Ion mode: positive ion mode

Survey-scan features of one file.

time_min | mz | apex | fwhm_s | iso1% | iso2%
14.89 | 596.625 | 1.7e1 | 8 | - | -
14.89 | 581.593 | 1.4e1 | 9 | - | -
14.89 | 291.621 | 1.3e1 | 7 | - | -
14.89 | 100.961 | 1.3e1 | 7 | - | -
14.89 | 525.518 | 1.2e1 | 3 | - | -
14.90 | 536.530 | 2.4e1 | 13 | - | -
14.90 | 543.208 | 2.3e1 | 9 | - | -
14.90 | 551.544 | 1.0e1 | 6 | - | -
14.91 | 580.590 | 2.3e1 | 8 | - | -
14.91 | 270.103 | 1.7e1 | 6 | - | -
14.91 | 676.681 | 1.4e1 | 3 | - | -
14.91 | 617.596 | 1.0e1 | 10 | - | -
14.92 | 592.593 | 1.9e1 | 4 | - | -
14.92 | 568.590 | 1.9e1 | 8 | - | -
14.92 | 494.814 | 1.3e1 | 13 | - | -
14.92 | 645.628 | 1.3e1 | 4 | - | -
14.93 | 564.551 | 2.1e1 | 10 | - | -
14.93 | 449.278 | 2.0e1 | 4 | - | -
14.93 | 142.996 | 3.0e1 | 6 | - | -
14.93 | 634.638 | 2.6e1 | 6 | - | -
14.93 | 660.663 | 1.9e1 | 10 | - | -
14.93 | 654.621 | 1.3e1 | 7 | - | -
14.93 | 537.529 | 1.3e1 | 5 | - | -
14.93 | 589.556 | 1.3e1 | 5 | - | -
14.93 | 492.459 | 1.2e1 | 5 | - | -
14.94 | 138.984 | 2.6e1 | 9 | - | -
14.94 | 526.535 | 2.2e1 | 7 | - | -
14.94 | 546.514 | 2.1e1 | 4 | - | -
14.94 | 543.217 | 2.1e1 | 7 | - | -
14.94 | 113.969 | 1.3e1 | 7 | - | -
14.94 | 304.978 | 1.2e1 | 4 | - | -
14.95 | 594.606 | 2.4e1 | 9 | - | -
14.95 | 286.910 | 1.9e1 | 9 | - | -
14.95 | 380.334 | 1.4e1 | 7 | - | -
14.96 | 532.491 | 1.8e1 | 9 | - | -
14.96 | 146.987 | 1.3e1 | 4 | - | -
14.96 | 641.131 | 1.3e1 | 6 | - | -
14.96 | 167.993 | 1.1e1 | 5 | - | -
14.97 | 622.635 | 2.8e1 | 8 | - | -
14.97 | 338.348 | 1.7e1 | 7 | - | -
14.97 | 687.148 | 1.5e1 | 4 | - | -
14.97 | 553.556 | 1.2e1 | 6 | - | -
14.97 | 637.649 | 1.0e1 | 5 | - | -
14.98 | 554.566 | 2.6e1 | 3 | - | -
14.98 | 895.447 | 1.7e1 | 3 | - | -
14.98 | 480.470 | 1.6e1 | 4 | - | -
14.98 | 641.149 | 1.4e1 | 4 | - | -
14.98 | 514.548 | 1.3e1 | 4 | - | -
14.98 | 608.630 | 2.8e1 | 4 | - | -
14.98 | 241.890 | 2.2e1 | 9 | - | -
14.98 | 512.526 | 1.9e1 | 7 | - | -
14.98 | 182.196 | 1.6e1 | 4 | - | -
14.98 | 632.626 | 1.6e1 | 4 | - | -
14.98 | 628.577 | 1.5e1 | 5 | - | -
14.99 | 540.557 | 2.0e1 | 7 | - | -
14.99 | 582.598 | 2.0e1 | 8 | - | -
14.99 | 610.632 | 1.8e1 | 9 | - | -
14.99 | 313.913 | 1.3e1 | 2 | - | -
14.99 | 565.554 | 1.1e1 | 5 | - | -
15.00 | 662.663 | 2.0e1 | 8 | - | -
15.00 | 630.601 | 1.9e1 | 4 | - | -
15.00 | 648.637 | 1.9e1 | 6 | - | -
15.00 | 561.528 | 1.8e1 | 8 | - | -
15.00 | 508.279 | 1.8e1 | 5 | - | -
15.00 | 258.911 | 1.4e1 | 5 | - | -
15.00 | 652.680 | 1.3e1 | 6 | - | -
15.00 | 575.545 | 1.2e1 | 11 | - | -
15.00 | 582.259 | 9.1e0 | 6 | - | -
15.01 | 564.559 | 2.3e1 | 5 | - | -
15.01 | 664.678 | 1.5e1 | 5 | - | -
15.01 | 113.973 | 1.1e1 | 2 | - | -
15.01 | 603.580 | 1.0e1 | 6 | - | -
15.02 | 631.606 | 1.6e1 | 4 | - | -
15.03 | 524.518 | 2.9e1 | 6 | - | -
15.03 | 618.614 | 2.7e1 | 8 | - | -
15.03 | 578.573 | 2.4e1 | 11 | - | -
15.03 | 482.485 | 2.1e1 | 5 | - | -
15.03 | 506.482 | 2.0e1 | 10 | - | -
15.03 | 646.642 | 1.5e1 | 4 | - | -
15.03 | 633.628 | 1.3e1 | 5 | - | -
15.03 | 591.573 | 1.2e1 | 5 | - | -
15.04 | 522.508 | 2.4e1 | 10 | - | -
15.04 | 512.517 | 2.1e1 | 4 | - | -
15.04 | 156.998 | 1.8e1 | 4 | - | -
15.04 | 484.488 | 1.4e1 | 6 | - | -
15.04 | 514.533 | 1.3e1 | 6 | - | -
15.04 | 538.210 | 1.2e1 | 7 | - | -
15.04 | 485.297 | 3.9e1 | 9 | - | -
15.04 | 467.287 | 3.7e1 | 9 | - | -
15.04 | 650.668 | 2.1e1 | 8 | - | -
15.04 | 523.249 | 1.6e1 | 6 | - | -
15.04 | 511.504 | 1.3e1 | 7 | - | -
15.04 | 687.160 | 1.2e1 | 4 | - | -
15.05 | 245.888 | 4.2e1 | 11 | - | -
15.05 | 146.984 | 2.2e1 | 5 | - | -
15.05 | 895.435 | 1.3e1 | 5 | - | -
15.06 | 314.284 | 3.8e1 | 15 | - | -
15.06 | 548.527 | 2.4e1 | 10 | - | -
15.06 | 558.509 | 1.8e1 | 5 | - | -
15.06 | 102.509 | 1.4e1 | 4 | - | -
15.06 | 357.268 | 1.2e1 | 4 | - | -
15.06 | 481.463 | 1.2e1 | 6 | - | -
15.07 | 549.528 | 1.9e1 | 4 | - | -
15.07 | 600.556 | 1.9e1 | 6 | - | -
15.08 | 648.654 | 2.3e1 | 6 | 54 | -
15.08 | 509.487 | 1.6e1 | 9 | - | -
15.08 | 112.090 | 1.6e1 | 6 | - | -
15.08 | 183.968 | 1.4e1 | 3 | - | -
15.09 | 485.293 | 3.3e1 | 9 | - | -
15.09 | 594.600 | 3.1e1 | 10 | - | -
15.09 | 582.596 | 1.7e1 | 3 | - | -
15.09 | 154.974 | 1.6e1 | 4 | - | -
15.09 | 635.642 | 1.4e1 | 3 | - | -
15.09 | 100.963 | 1.3e1 | 3 | - | -
15.09 | 619.593 | 1.3e1 | 5 | - | -
15.09 | 544.220 | 1.2e1 | 3 | - | -
15.09 | 520.495 | 2.8e1 | 7 | 45 | -
15.09 | 554.574 | 2.6e1 | 5 | - | -
15.09 | 468.288 | 1.8e1 | 8 | - | -
15.09 | 573.507 | 1.6e1 | 6 | - | -
15.09 | 137.969 | 1.4e1 | 10 | - | -
15.09 | 637.638 | 1.4e1 | 4 | - | -
15.10 | 485.302 | 2.9e1 | 8 | - | -
15.10 | 508.491 | 2.9e1 | 14 | 53 | -
15.10 | 465.270 | 1.4e1 | 3 | - | -
15.10 | 593.580 | 1.3e1 | 4 | - | -
15.11 | 165.995 | 5.3e1 | 20 | - | -
15.11 | 144.990 | 4.4e1 | 4 | - | -
15.11 | 101.012 | 3.1e1 | 14 | - | -
15.11 | 552.561 | 2.7e1 | 11 | - | -
15.11 | 588.556 | 2.1e1 | 6 | - | -
15.11 | 649.640 | 1.5e1 | 5 | - | -
15.11 | 313.913 | 1.4e1 | 5 | - | -
15.12 | 145.959 | 5.1e1 | 6 | - | -
15.12 | 284.919 | 4.3e1 | 22 | - | -
15.12 | 543.210 | 3.5e1 | 10 | - | -
15.12 | 607.603 | 1.9e1 | 16 | - | -
15.12 | 518.476 | 1.9e1 | 7 | - | -
15.12 | 580.216 | 1.6e1 | 8 | - | -
15.12 | 544.500 | 1.4e1 | 4 | - | -
15.12 | 172.991 | 1.0e1 | 5 | - | -
15.13 | 138.982 | 3.2e1 | 7 | - | -
15.13 | 564.554 | 3.1e1 | 8 | - | -
15.13 | 313.910 | 1.9e1 | 6 | - | -
15.13 | 662.674 | 1.9e1 | 6 | - | -
15.13 | 674.661 | 1.8e1 | 4 | - | -
15.13 | 103.961 | 1.8e1 | 6 | - | -
15.13 | 651.680 | 1.3e1 | 6 | - | -
15.13 | 504.464 | 1.1e1 | 7 | - | -
15.14 | 223.994 | 5.1e1 | 14 | - | -
15.14 | 522.502 | 2.8e1 | 6 | - | -
15.14 | 591.575 | 2.2e1 | 17 | - | -
15.14 | 540.557 | 2.2e1 | 4 | - | -
15.14 | 572.523 | 1.9e1 | 5 | - | -
15.14 | 124.969 | 1.6e1 | 8 | - | -
15.14 | 581.590 | 1.3e1 | 5 | - | -
15.14 | 497.481 | 1.3e1 | 5 | - | -
15.14 | 102.130 | 1.2e1 | 8 | - | -
15.15 | 566.575 | 3.5e1 | 11 | - | -
15.15 | 314.281 | 3.1e1 | 6 | - | -
15.15 | 650.657 | 2.7e1 | 6 | - | -
15.15 | 596.625 | 2.6e1 | 5 | - | -
15.15 | 636.660 | 2.4e1 | 5 | - | -
15.15 | 584.526 | 1.8e1 | 5 | - | -
15.15 | 599.423 | 9.1e0 | 5 | - | -
15.15 | 142.993 | 4.4e1 | 11 | - | -
15.15 | 623.646 | 1.6e1 | 4 | - | -
15.15 | 595.610 | 1.4e1 | 5 | - | -
15.15 | 682.635 | 1.1e1 | 5 | - | -
15.15 | 486.304 | 1.1e1 | 4 | - | -
15.16 | 636.644 | 2.3e1 | 6 | - | -
15.16 | 494.472 | 2.2e1 | 6 | - | -
15.16 | 549.523 | 2.1e1 | 6 | - | -
15.16 | 582.232 | 1.3e1 | 4 | - | -
15.16 | 357.278 | 1.2e1 | 6 | - | -
15.17 | 550.535 | 3.4e1 | 4 | - | -
15.17 | 546.514 | 3.0e1 | 8 | - | -
15.17 | 576.550 | 2.6e1 | 5 | - | -
15.17 | 618.590 | 2.2e1 | 4 | - | -
15.17 | 616.575 | 1.9e1 | 6 | - | -
15.17 | 675.658 | 1.9e1 | 6 | - | -
15.17 | 579.562 | 1.9e1 | 3 | - | -
15.17 | 690.685 | 1.8e1 | 4 | - | -
15.17 | 553.564 | 1.8e1 | 10 | - | -
15.17 | 630.599 | 1.8e1 | 6 | - | -
15.18 | 145.961 | 4.7e1 | 30 | - | -
15.18 | 578.575 | 3.2e1 | 5 | - | -
15.18 | 644.618 | 2.3e1 | 8 | - | -
15.18 | 895.417 | 1.5e1 | 4 | - | -
15.18 | 102.510 | 1.2e1 | 10 | - | -
15.18 | 239.239 | 1.2e1 | 6 | - | -
15.18 | 454.443 | 1.2e1 | 5 | - | -
15.19 | 101.013 | 3.6e1 | 11 | - | -
15.19 | 662.664 | 2.2e1 | 2 | - | -
15.19 | 621.618 | 2.0e1 | 5 | - | -
15.19 | 652.685 | 1.7e1 | 6 | 54 | -
15.19 | 618.434 | 1.3e1 | 4 | - | -
15.19 | 125.976 | 1.0e1 | 3 | - | -
15.20 | 594.607 | 3.7e1 | 8 | - | -
15.20 | 608.630 | 3.5e1 | 6 | - | -
